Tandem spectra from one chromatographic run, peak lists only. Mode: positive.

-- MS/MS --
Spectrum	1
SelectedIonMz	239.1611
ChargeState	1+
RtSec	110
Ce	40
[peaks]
1) 239.1610 999
2) 196.9362 111
3) 136.0760 100

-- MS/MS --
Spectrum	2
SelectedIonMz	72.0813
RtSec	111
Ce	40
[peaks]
1) 55.0548 999
2) 72.0812 445
3) 57.0578 108
4) 61.0110 94
5) 53.0389 41

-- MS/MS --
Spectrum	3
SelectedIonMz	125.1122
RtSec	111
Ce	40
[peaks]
1) 125.1120 999
2) 106.0731 155
3) 107.0791 132
4) 97.0953 40
5) 105.0670 34
6) 98.1013 34
7) 108.0846 27
8) 84.9597 25
9) 94.0732 13
10) 95.0793 13
11) 108.0443 7
12) 80.0581 6

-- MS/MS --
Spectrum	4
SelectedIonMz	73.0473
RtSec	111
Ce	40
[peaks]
1) 55.0548 999
2) 73.0473 739
3) 61.0110 143
4) 71.0294 121
5) 56.0501 65
6) 56.0579 62
7) 62.0244 51
8) 58.0418 43
9) 55.0186 41
10) 62.9904 40

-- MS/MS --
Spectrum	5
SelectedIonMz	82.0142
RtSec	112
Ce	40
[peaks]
1) 71.0295 999
2) 62.0243 412
3) 55.0548 363
4) 82.0141 106
5) 56.9654 54
6) 80.0346 44

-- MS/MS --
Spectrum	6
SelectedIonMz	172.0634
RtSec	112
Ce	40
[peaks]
1) 126.1154 999
2) 125.1108 364
3) 88.9903 128
4) 107.0005 101
5) 70.9800 79
6) 130.0161 65
7) 154.9415 48

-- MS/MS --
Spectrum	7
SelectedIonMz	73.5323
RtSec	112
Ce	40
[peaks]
1) 55.0547 999
2) 61.0108 207
3) 71.0295 159
4) 56.0502 103
5) 56.0577 102
6) 57.0340 65
7) 62.0245 58
8) 55.0184 55
9) 62.9902 49

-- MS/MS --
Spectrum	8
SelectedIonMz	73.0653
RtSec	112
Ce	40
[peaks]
1) 55.0548 999
2) 73.0652 411
3) 61.0110 161
4) 71.0294 112
5) 56.0502 82
6) 56.0576 64
7) 55.0183 49
8) 62.9900 48
9) 57.0340 43

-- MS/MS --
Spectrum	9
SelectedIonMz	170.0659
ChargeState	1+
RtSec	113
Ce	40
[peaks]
1) 125.1120 999
2) 124.1058 201
3) 86.9930 140
4) 105.0034 100
5) 68.9826 83
6) 128.0191 66

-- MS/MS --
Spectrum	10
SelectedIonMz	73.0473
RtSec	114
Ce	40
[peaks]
1) 55.0548 999
2) 73.0472 743
3) 71.0296 150
4) 61.0108 148
5) 56.0504 80
6) 56.0579 77
7) 62.0244 70
8) 62.9902 50
9) 57.0340 49
10) 58.0419 46
11) 53.0393 42

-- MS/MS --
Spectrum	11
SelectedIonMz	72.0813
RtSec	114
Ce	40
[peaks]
1) 55.0548 999
2) 72.0812 496
3) 57.0580 106
4) 61.0108 95

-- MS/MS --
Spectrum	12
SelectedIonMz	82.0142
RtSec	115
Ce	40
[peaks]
1) 71.0295 999
2) 62.0243 393
3) 55.0547 273
4) 82.0141 92
5) 80.0349 51

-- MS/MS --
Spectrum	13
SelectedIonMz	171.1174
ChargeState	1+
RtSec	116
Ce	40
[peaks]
1) 125.1120 999
2) 124.1058 179
3) 126.1154 79
4) 171.1174 58

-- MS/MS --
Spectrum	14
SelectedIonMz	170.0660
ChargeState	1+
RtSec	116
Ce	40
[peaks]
1) 125.1120 999
2) 86.9930 251
3) 124.1057 207
4) 105.0034 193
5) 68.9826 173
6) 128.0192 124
7) 110.0088 49
8) 82.0142 43
9) 147.0502 43

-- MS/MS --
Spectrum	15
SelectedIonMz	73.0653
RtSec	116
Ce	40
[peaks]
1) 55.0548 999
2) 73.0653 423
3) 61.0109 140
4) 71.0297 133
5) 56.0500 88
6) 56.0580 76
7) 62.0244 58
8) 62.9899 49
9) 53.0390 48
10) 55.0183 44

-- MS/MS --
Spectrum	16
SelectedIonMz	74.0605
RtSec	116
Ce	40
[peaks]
1) 74.0604 999
2) 71.0296 143
3) 57.0341 130
4) 56.0503 65
5) 56.9652 60
6) 62.0244 59
7) 56.0582 39
8) 71.5299 22
9) 72.0284 20
10) 58.0298 18
11) 62.0102 13
12) 62.5250 10

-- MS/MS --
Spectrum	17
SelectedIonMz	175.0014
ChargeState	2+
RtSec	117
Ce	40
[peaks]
1) 159.0760 999
2) 70.0655 853
3) 113.0710 556
4) 156.9744 413
5) 114.0550 152
6) 115.0862 146
7) 86.9925 139
8) 116.0701 114
9) 84.9602 96
10) 138.9637 95
11) 100.9906 83
12) 105.0036 82
13) 56.9656 81
14) 303.0905 58
15) 133.9277 55
16) 98.9847 53
17) 119.0856 52
18) 68.9826 45
19) 60.0561 42
20) 105.3776 41

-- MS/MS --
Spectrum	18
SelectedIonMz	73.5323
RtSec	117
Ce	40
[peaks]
1) 55.0548 999
2) 71.0295 185
3) 61.0109 169
4) 56.0502 93
5) 56.0579 81
6) 62.0244 76
7) 57.0339 48
8) 62.9901 44
9) 55.0184 43

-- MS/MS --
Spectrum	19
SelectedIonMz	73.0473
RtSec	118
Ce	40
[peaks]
1) 55.0548 999
2) 73.0473 771
3) 71.0296 180
4) 61.0108 176
5) 56.0501 95
6) 56.0581 73
7) 62.0243 72
8) 57.0341 53
9) 62.9904 42

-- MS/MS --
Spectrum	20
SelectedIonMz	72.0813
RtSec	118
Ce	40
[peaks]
1) 55.0548 999
2) 72.0812 470
3) 57.0578 119
4) 61.0109 86
5) 53.0391 45

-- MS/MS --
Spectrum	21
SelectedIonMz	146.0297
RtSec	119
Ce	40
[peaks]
1) 84.0443 999
2) 86.9930 836
3) 84.0811 693
4) 130.0499 689
5) 105.0033 658
6) 68.9829 522
7) 91.0542 365
8) 119.0851 254

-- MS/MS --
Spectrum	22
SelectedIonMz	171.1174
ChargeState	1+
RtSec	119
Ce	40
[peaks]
1) 125.1120 999
2) 124.1058 172
3) 126.1155 78
4) 171.1178 57

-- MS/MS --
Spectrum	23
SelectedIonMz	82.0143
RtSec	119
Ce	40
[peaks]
1) 71.0296 999
2) 62.0243 424
3) 55.0548 242
4) 82.0141 102
5) 80.0348 48

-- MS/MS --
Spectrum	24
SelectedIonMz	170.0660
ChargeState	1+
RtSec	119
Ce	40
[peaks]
1) 125.1120 999
2) 86.9930 302
3) 105.0034 240
4) 124.1058 203
5) 68.9826 198
6) 128.0190 150
7) 147.0504 64
8) 110.0089 62
9) 82.0142 57
10) 100.0244 43

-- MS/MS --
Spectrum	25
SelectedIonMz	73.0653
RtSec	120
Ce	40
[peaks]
1) 55.0548 999
2) 73.0651 428
3) 71.0295 228
4) 61.0110 166
5) 62.0243 94
6) 56.0502 63
7) 56.0580 62
8) 62.9902 53
9) 58.0419 47
10) 53.0392 46
11) 55.0182 45
12) 71.5304 42

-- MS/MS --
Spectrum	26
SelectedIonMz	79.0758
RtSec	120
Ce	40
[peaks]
1) 53.0392 999
2) 63.9984 396
3) 56.9654 372
4) 61.0111 257
5) 77.0388 225
6) 60.9873 137
7) 53.0029 105
8) 51.0236 104
9) 67.8935 66

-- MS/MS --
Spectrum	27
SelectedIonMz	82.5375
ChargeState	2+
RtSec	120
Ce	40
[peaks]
1) 71.0295 999
2) 62.0243 436
3) 55.0547 258
4) 71.5302 186
5) 72.0282 138
6) 100.0245 100
7) 62.5249 70
8) 63.0231 65
9) 80.0347 42

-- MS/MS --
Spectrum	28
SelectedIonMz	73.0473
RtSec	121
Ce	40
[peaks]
1) 55.0547 999
2) 73.0472 723
3) 71.0294 267
4) 61.0110 162
5) 62.0243 93
6) 56.0502 91
7) 56.0582 59
8) 62.9904 45
9) 53.0390 41

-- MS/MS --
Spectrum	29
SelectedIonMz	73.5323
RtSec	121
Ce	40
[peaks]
1) 55.0548 999
2) 71.0295 262
3) 61.0109 171
4) 62.0242 130
5) 56.0501 89
6) 56.0580 76
7) 57.0341 55
8) 53.0391 47
9) 62.9903 46
10) 71.5306 43

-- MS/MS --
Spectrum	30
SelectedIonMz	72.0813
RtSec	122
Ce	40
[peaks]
1) 55.0548 999
2) 72.0812 493
3) 57.0578 122
4) 61.0108 97
5) 53.0391 52

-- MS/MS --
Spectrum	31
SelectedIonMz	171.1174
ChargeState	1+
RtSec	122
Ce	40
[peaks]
1) 125.1120 999
2) 124.1058 171
3) 126.1154 76
4) 171.1171 65
5) 87.9939 40

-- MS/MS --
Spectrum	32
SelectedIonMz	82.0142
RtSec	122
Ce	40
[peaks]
1) 71.0295 999
2) 62.0243 426
3) 55.0547 170
4) 82.0141 109
5) 80.0346 48

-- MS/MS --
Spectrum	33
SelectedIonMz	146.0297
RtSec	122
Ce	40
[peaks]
1) 86.9928 999
2) 84.0805 974
3) 84.0444 949
4) 105.0030 886
5) 91.0542 563
6) 68.9823 499
7) 130.0491 470

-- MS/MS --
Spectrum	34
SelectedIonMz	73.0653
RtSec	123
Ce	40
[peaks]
1) 55.0548 999
2) 73.0652 436
3) 71.0296 329
4) 61.0108 160
5) 62.0243 85
6) 56.0499 78
7) 56.0581 65
8) 53.0391 50

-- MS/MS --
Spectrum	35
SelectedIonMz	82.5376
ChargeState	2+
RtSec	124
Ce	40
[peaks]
1) 71.0296 999
2) 62.0243 455
3) 55.0548 207
4) 71.5302 176
5) 72.0283 128
6) 100.0246 87
7) 62.5250 75
8) 63.0231 47

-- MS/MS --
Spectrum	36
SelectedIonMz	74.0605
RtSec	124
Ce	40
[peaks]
1) 74.0604 999
2) 71.0295 234
3) 57.0339 85
4) 62.0243 84
5) 56.0499 53
6) 56.9654 50
7) 71.5299 40
8) 72.0285 31
9) 56.0585 29
10) 63.0231 17
11) 62.5249 16
12) 58.0293 13

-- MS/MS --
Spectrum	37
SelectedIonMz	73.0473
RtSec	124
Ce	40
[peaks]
1) 55.0548 999
2) 73.0472 746
3) 71.0295 357
4) 61.0109 145
5) 62.0245 135
6) 56.0578 68
7) 56.0500 63
8) 62.9901 51
9) 53.0391 49
10) 55.0183 43

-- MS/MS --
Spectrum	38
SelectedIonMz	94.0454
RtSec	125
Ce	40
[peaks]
1) 71.0295 999
2) 62.0243 407
3) 72.0283 140
4) 67.0548 102
5) 82.0143 69
6) 80.0346 56
7) 63.0231 52

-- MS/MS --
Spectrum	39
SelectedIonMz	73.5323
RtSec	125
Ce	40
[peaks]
1) 55.0547 999
2) 71.0295 421
3) 61.0110 152
4) 62.0242 144
5) 56.0502 107
6) 56.0579 89
7) 71.5301 68
8) 57.0340 47
9) 53.0393 47
10) 62.9902 42

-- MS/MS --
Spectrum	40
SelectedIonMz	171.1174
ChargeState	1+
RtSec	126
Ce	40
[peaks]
1) 125.1120 999
2) 124.1058 185
3) 126.1153 72
4) 171.1172 54
5) 87.9937 46

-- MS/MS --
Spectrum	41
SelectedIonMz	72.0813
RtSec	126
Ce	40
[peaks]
1) 55.0548 999
2) 72.0812 471
3) 57.0578 106
4) 61.0110 91
5) 53.0391 46

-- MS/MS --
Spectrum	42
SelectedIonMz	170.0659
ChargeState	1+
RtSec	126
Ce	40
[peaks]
1) 125.1121 999
2) 86.9930 382
3) 105.0034 287
4) 68.9826 249
5) 124.1058 215
6) 128.0191 193
7) 110.0089 82
8) 147.0501 75
9) 82.0141 74
10) 100.0245 44
11) 87.9939 42

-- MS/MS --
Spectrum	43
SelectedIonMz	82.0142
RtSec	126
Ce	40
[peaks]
1) 71.0295 999
2) 62.0243 422
3) 55.0548 122
4) 82.0140 105

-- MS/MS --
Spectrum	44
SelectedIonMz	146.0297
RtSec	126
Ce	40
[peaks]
1) 86.9929 999
2) 105.0042 878
3) 91.0546 751
4) 68.9825 625
5) 130.0502 595
6) 119.0504 548
7) 119.0854 425
8) 84.0448 394
9) 105.0695 392
10) 84.0809 385

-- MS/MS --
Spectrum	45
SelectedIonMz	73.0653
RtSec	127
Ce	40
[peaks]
1) 55.0548 999
2) 71.0296 465
3) 73.0651 412
4) 61.0109 184
5) 62.0243 176
6) 56.0579 78
7) 56.0501 74
8) 71.5304 68
9) 55.0183 52
10) 62.9902 51

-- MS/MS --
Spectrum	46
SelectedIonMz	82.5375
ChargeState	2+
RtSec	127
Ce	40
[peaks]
1) 71.0295 999
2) 62.0243 406
3) 71.5302 196
4) 55.0547 136
5) 72.0282 132
6) 100.0245 98
7) 62.5249 68
8) 63.0229 55

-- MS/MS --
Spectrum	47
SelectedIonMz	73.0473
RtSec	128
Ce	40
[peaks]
1) 55.0548 999
2) 73.0472 802
3) 71.0295 522
4) 62.0243 189
5) 61.0109 157
6) 56.0576 80
7) 56.0502 75
8) 71.5296 63
9) 58.0417 52
10) 53.0388 50
11) 55.0180 43
12) 57.0338 41

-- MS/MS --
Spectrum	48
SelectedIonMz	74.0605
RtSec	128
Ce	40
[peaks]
1) 74.0604 999
2) 71.0295 324
3) 62.0243 117
4) 57.0341 79
5) 71.5300 67
6) 56.9654 47
7) 72.0283 45
8) 56.0500 41
9) 56.0582 28
10) 62.5249 22
11) 58.0291 16

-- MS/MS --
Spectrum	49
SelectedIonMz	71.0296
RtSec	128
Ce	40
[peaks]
1) 55.0548 999
2) 71.0295 670
3) 57.0579 258
4) 62.0242 247
5) 62.5250 52
6) 56.0500 47
7) 53.0028 42

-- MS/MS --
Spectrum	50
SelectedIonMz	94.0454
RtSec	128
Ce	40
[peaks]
1) 71.0295 999
2) 62.0243 386
3) 72.0283 125
4) 82.0143 66
5) 67.0545 65
6) 80.0346 60

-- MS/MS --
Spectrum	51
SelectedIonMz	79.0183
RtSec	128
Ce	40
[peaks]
1) 53.0391 999
2) 79.0215 729
3) 63.9981 460
4) 56.9655 387
5) 61.0112 304
6) 77.0387 158
7) 53.0029 101
8) 60.9870 87
9) 62.0463 66
10) 75.0625 59
11) 58.4476 58

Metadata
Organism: Homo sapiens
Mass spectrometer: Thermo Q Exactive HF-X Orbitrap
Sample: strain: SNU-668 Erastin-resistant; material: gastric cancer cells; method: positive ion mode; genotype: non-targeting control shRNA; sample source: NC2
Study: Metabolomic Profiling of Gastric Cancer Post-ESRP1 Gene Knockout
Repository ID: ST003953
